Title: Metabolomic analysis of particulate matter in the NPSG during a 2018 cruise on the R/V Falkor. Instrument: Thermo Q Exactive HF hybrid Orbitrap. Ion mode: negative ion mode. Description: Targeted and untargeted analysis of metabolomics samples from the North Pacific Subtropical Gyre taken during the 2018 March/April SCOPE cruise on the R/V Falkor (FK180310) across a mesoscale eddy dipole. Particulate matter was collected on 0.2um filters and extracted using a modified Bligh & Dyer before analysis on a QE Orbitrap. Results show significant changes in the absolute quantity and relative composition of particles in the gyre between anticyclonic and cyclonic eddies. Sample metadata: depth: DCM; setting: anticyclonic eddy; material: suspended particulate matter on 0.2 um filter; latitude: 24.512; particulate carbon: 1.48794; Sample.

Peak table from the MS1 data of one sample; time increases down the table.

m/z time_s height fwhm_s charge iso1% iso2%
235.082 342 1.8e5 38 - - -
345.156 342 1.7e5 47 - - -
393.214 342 1.4e5 38 - - -
259.082 342 1.2e5 10 - - -
117.018 342 8.2e4 11 - - -
297.153 342 8.1e4 11 - - -
346.872 342 8.0e4 10 - - -
178.071 343 2.4e5 23 - - -
199.097 343 1.8e5 79 - - -
293.161 343 1.7e5 31 - - -
193.071 343 8.4e4 11 - - -
137.060 343 8.3e4 8 - - -
60.869 344 5.3e5 5 - - -
235.119 344 3.8e5 88 - - -
291.145 344 3.7e5 70 - - -
319.140 344 1.8e5 8 - - -
351.166 344 1.1e5 7 - - -
243.160 344 1.0e5 16 - - -
389.218 344 8.4e4 10 - - -
116.071 345 3.5e5 15 - - -
347.171 345 3.2e5 46 - - -
125.060 345 1.3e5 25 - - -
61.004 345 1.2e5 9 - - -
123.044 345 1.1e5 19 - - -
60.016 346 1.2e5 12 - - -
111.044 347 1.5e5 90 - - -
63.999 347 1.1e5 12 - - -
177.076 348 5.4e5 122 - - -
118.040 348 3.5e5 10 - - -
136.076 348 2.7e5 37 - - -
278.133 348 1.7e5 46 - - -
389.182 348 1.7e5 45 - - -
185.118 348 1.4e5 21 - - -
260.122 348 1.3e5 75 - - -
189.113 348 1.0e5 4 - - -
290.133 349 1.5e5 47 - - -
93.008 349 9.9e4 6 - - -
334.159 350 1.2e5 6 - - -
293.124 350 1.1e5 27 - - -
255.124 350 1.0e5 11 - - -
